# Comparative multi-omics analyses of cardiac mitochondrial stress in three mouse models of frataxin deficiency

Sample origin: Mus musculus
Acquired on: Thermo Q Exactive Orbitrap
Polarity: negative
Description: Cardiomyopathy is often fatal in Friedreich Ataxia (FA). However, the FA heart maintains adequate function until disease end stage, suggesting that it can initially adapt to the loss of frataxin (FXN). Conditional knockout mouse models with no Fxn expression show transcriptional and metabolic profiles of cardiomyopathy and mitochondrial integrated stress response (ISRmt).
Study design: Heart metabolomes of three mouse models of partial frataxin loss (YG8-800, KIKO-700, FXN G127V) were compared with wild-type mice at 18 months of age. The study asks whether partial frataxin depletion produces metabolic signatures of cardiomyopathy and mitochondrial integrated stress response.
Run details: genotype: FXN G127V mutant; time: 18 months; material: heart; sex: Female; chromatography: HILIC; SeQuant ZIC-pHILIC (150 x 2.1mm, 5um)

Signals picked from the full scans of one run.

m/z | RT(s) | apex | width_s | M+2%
332.045 | 669 | 1.2e5 | 16 | -
249.055 | 669 | 7.0e4 | 18 | -
847.183 | 669 | 3.5e4 | 7 | -
139.999 | 669 | 2.8e4 | 18 | -
346.096 | 669 | 2.4e4 | 6 | -
190.051 | 669 | 2.3e4 | 19 | -
876.184 | 671 | 7.6e4 | 10 | -
724.176 | 671 | 4.4e4 | 11 | -
121.040 | 671 | 3.3e4 | 23 | -
504.045 | 671 | 2.9e4 | 8 | -
199.097 | 671 | 2.4e4 | 13 | -
241.012 | 671 | 1.9e4 | 18 | -
428.058 | 672 | 1.3e5 | 13 | -
401.130 | 672 | 5.4e4 | 17 | -
78.959 | 672 | 4.5e4 | 18 | -
122.985 | 672 | 3.9e4 | 11 | -
227.202 | 672 | 3.6e4 | 33 | -
388.001 | 672 | 3.3e4 | 7 | -
256.236 | 672 | 2.3e4 | 12 | -
228.064 | 673 | 1.4e5 | 12 | -
341.109 | 673 | 1.1e5 | 17 | -
836.204 | 673 | 6.4e4 | 10 | -
72.574 | 673 | 5.3e4 | 8 | -
386.003 | 673 | 4.7e4 | 6 | -
72.573 | 673 | 2.4e4 | 11 | -
202.026 | 674 | 4.2e4 | 21 | -
121.041 | 674 | 2.9e4 | 16 | -
241.217 | 674 | 2.4e4 | 24 | -
168.066 | 674 | 2.1e4 | 18 | -
162.056 | 674 | 1.8e4 | 7 | -
166.062 | 674 | 1.8e4 | 10 | -
593.144 | 676 | 1.3e5 | 25 | -
489.142 | 676 | 1.3e5 | 10 | -
297.076 | 676 | 7.7e4 | 11 | -
143.108 | 676 | 6.5e4 | 413 | -
671.156 | 676 | 4.3e4 | 12 | -
960.222 | 676 | 3.5e4 | 8 | -
309.084 | 676 | 3.2e4 | 15 | -
112.056 | 676 | 3.1e4 | 23 | -
285.022 | 676 | 2.7e4 | 12 | -
192.030 | 676 | 2.7e4 | 12 | -
187.072 | 676 | 2.0e4 | 18 | -
237.098 | 676 | 1.8e4 | 16 | -
306.062 | 677 | 1.5e5 | 17 | -
149.024 | 677 | 4.7e4 | 47 | -
154.026 | 677 | 3.4e4 | 13 | -
148.040 | 677 | 2.9e4 | 37 | -
349.044 | 677 | 2.5e4 | 12 | -
163.061 | 677 | 2.5e4 | 21 | -
157.025 | 677 | 2.0e4 | 11 | -
139.023 | 677 | 1.7e4 | 7 | -
182.009 | 678 | 2.4e4 | 28 | -
114.030 | 678 | 2.2e4 | 28 | -
153.056 | 678 | 2.1e4 | 16 | -
76.521 | 679 | 6.9e4 | 15 | -
796.225 | 679 | 5.4e4 | 10 | -
404.043 | 679 | 3.6e4 | 8 | -
318.076 | 679 | 3.5e4 | 16 | -
982.202 | 679 | 3.2e4 | 11 | -
196.061 | 679 | 2.5e4 | 22 | -
111.028 | 679 | 2.3e4 | 23 | -
920.242 | 679 | 2.1e4 | 5 | -
104.043 | 679 | 1.6e4 | 7 | -
498.103 | 680 | 8.6e4 | 12 | -
243.098 | 680 | 5.6e4 | 16 | -
643.116 | 680 | 3.7e4 | 12 | -
169.098 | 680 | 2.7e4 | 10 | -
173.118 | 680 | 1.7e4 | 10 | -
631.176 | 682 | 8.5e4 | 10 | -
321.087 | 682 | 5.3e4 | 16 | -
406.002 | 682 | 4.8e4 | 13 | -
588.110 | 682 | 3.5e4 | 9 | -
278.034 | 682 | 3.5e4 | 9 | -
254.015 | 682 | 3.5e4 | 9 | -
145.087 | 682 | 2.9e4 | 10 | -
942.224 | 682 | 2.1e4 | 5 | -
304.061 | 682 | 2.1e4 | 19 | -
299.025 | 682 | 2.1e4 | 8 | -
403.059 | 682 | 1.8e4 | 5 | -
131.054 | 682 | 1.8e4 | 8 | -
83.014 | 682 | 1.7e4 | 16 | -
96.020 | 682 | 1.6e4 | 21 | -
272.089 | 683 | 1.5e5 | 16 | -
356.059 | 683 | 7.2e4 | 16 | -
675.121 | 683 | 6.5e4 | 17 | -
651.107 | 683 | 2.6e4 | 11 | -
657.123 | 683 | 2.4e4 | 7 | -
263.035 | 683 | 2.2e4 | 27 | -
191.010 | 683 | 1.5e4 | 10 | -
174.017 | 684 | 1.3e5 | 11 | -
89.021 | 684 | 5.2e4 | 24 | -
491.075 | 684 | 4.5e4 | 5 | -
404.054 | 684 | 4.4e4 | 15 | -
338.066 | 684 | 3.9e4 | 22 | -
475.098 | 684 | 2.1e4 | 7 | -
424.032 | 684 | 2.0e4 | 12 | -
475.112 | 685 | 9.9e4 | 10 | -
135.050 | 685 | 8.7e4 | 357 | -
281.027 | 685 | 7.7e4 | 11 | -
488.162 | 685 | 7.5e4 | 8 | -
503.112 | 685 | 6.3e4 | 8 | -
189.030 | 685 | 4.9e4 | 13 | -
232.082 | 685 | 4.4e4 | 17 | -
268.086 | 685 | 3.4e4 | 10 | -
181.091 | 685 | 2.5e4 | 54 | -
181.025 | 685 | 2.5e4 | 18 | -
413.080 | 686 | 7.0e4 | 14 | -
193.035 | 686 | 6.9e4 | 14 | -
152.046 | 686 | 6.5e4 | 72 | -
329.112 | 686 | 6.2e4 | 13 | -
497.093 | 686 | 5.4e4 | 8 | -
157.062 | 686 | 3.9e4 | 17 | -
125.047 | 686 | 3.0e4 | 29 | -
204.030 | 686 | 2.5e4 | 14 | -
141.067 | 686 | 2.5e4 | 13 | -
134.049 | 686 | 2.0e4 | 12 | -
493.109 | 688 | 1.1e5 | 14 | -
247.093 | 688 | 1.0e5 | 11 | -
169.087 | 688 | 3.8e4 | 47 | -
82.030 | 688 | 1.4e4 | 10 | -
243.044 | 688 | 1.4e4 | 8 | -
183.971 | 689 | 1.0e5 | 16 | -
244.014 | 689 | 1.0e5 | 16 | -
100.040 | 689 | 5.8e4 | 60 | -
353.028 | 689 | 4.8e4 | 5 | -
331.055 | 689 | 4.0e4 | 12 | -
234.098 | 689 | 3.9e4 | 6 | -
172.098 | 689 | 3.4e4 | 31 | -
317.065 | 689 | 1.8e4 | 10 | -
453.136 | 689 | 1.5e4 | 7 | -
128.031 | 690 | 1.0e5 | 37 | -
317.057 | 690 | 1.0e5 | 12 | -
145.805 | 690 | 9.5e4 | 11 | -
146.289 | 690 | 7.9e4 | 11 | -
165.030 | 690 | 5.6e4 | 379 | -
478.099 | 690 | 4.9e4 | 8 | -
152.002 | 690 | 4.7e4 | 12 | -
182.046 | 690 | 4.5e4 | 36 | -
165.067 | 690 | 4.4e4 | 412 | -
293.042 | 690 | 4.3e4 | 8 | -
464.109 | 690 | 4.0e4 | 6 | -
172.061 | 690 | 3.7e4 | 20 | -
335.065 | 690 | 3.6e4 | 7 | -
163.004 | 690 | 3.3e4 | 131 | -
153.067 | 690 | 3.2e4 | 25 | -
280.103 | 690 | 3.0e4 | 10 | -
139.023 | 690 | 2.6e4 | 10 | -
130.061 | 690 | 1.8e4 | 7 | -
128.040 | 691 | 1.2e5 | 32 | -
203.067 | 691 | 1.0e5 | 12 | -
114.936 | 691 | 1.0e5 | 221 | -
163.040 | 691 | 5.7e4 | 67 | -
201.981 | 691 | 5.5e4 | 17 | -
139.051 | 691 | 4.8e4 | 413 | -
266.005 | 691 | 4.8e4 | 11 | -
141.056 | 691 | 3.7e4 | 367 | -
146.475 | 691 | 3.6e4 | 12 | -
126.056 | 691 | 3.5e4 | 12 | -
146.057 | 692 | 1.5e5 | 12 | -
245.971 | 692 | 1.4e5 | 17 | -
304.078 | 692 | 1.4e5 | 16 | -
244.022 | 692 | 1.2e5 | 14 | -
383.549 | 692 | 8.2e4 | 8 | -
515.091 | 692 | 8.0e4 | 14 | -
133.999 | 692 | 7.2e4 | 301 | -
145.618 | 692 | 5.7e4 | 12 | -
228.036 | 692 | 5.4e4 | 17 | -
163.015 | 692 | 4.7e4 | 251 | -
151.061 | 692 | 3.9e4 | 31 | -
204.033 | 692 | 3.7e4 | 7 | -
486.092 | 692 | 3.5e4 | 7 | -
239.140 | 692 | 1.5e4 | 6 | -
146.031 | 694 | 1.1e5 | 13 | -
416.141 | 694 | 9.7e4 | 8 | -
185.057 | 694 | 7.7e4 | 13 | -
650.214 | 694 | 7.6e4 | 11 | -
146.071 | 694 | 6.2e4 | 6 | -
138.031 | 694 | 6.0e4 | 373 | -
134.025 | 694 | 4.5e4 | 114 | -
99.045 | 694 | 4.1e4 | 67 | -
423.030 | 694 | 3.9e4 | 19 | -
124.051 | 694 | 3.6e4 | 66 | -
140.047 | 694 | 3.2e4 | 7 | -
160.040 | 694 | 3.0e4 | 22 | -
89.047 | 694 | 3.0e4 | 81 | -
357.134 | 694 | 1.7e4 | 11 | -
682.126 | 695 | 9.8e4 | 14 | -
161.035 | 695 | 9.4e4 | 419 | -
455.095 | 695 | 8.5e4 | 11 | -
177.019 | 695 | 5.4e4 | 119 | -
484.116 | 695 | 3.4e4 | 10 | -
125.900 | 695 | 3.3e4 | 14 | -
151.998 | 695 | 3.2e4 | 61 | -
337.051 | 695 | 2.5e4 | 12 | -
127.076 | 695 | 2.4e4 | 17 | -
128.030 | 696 | 1.0e5 | 37 | -
656.134 | 696 | 4.0e4 | 7 | -
128.043 | 696 | 3.6e4 | 10 | -
171.139 | 696 | 3.2e4 | 321 | -
302.099 | 696 | 3.1e4 | 11 | -
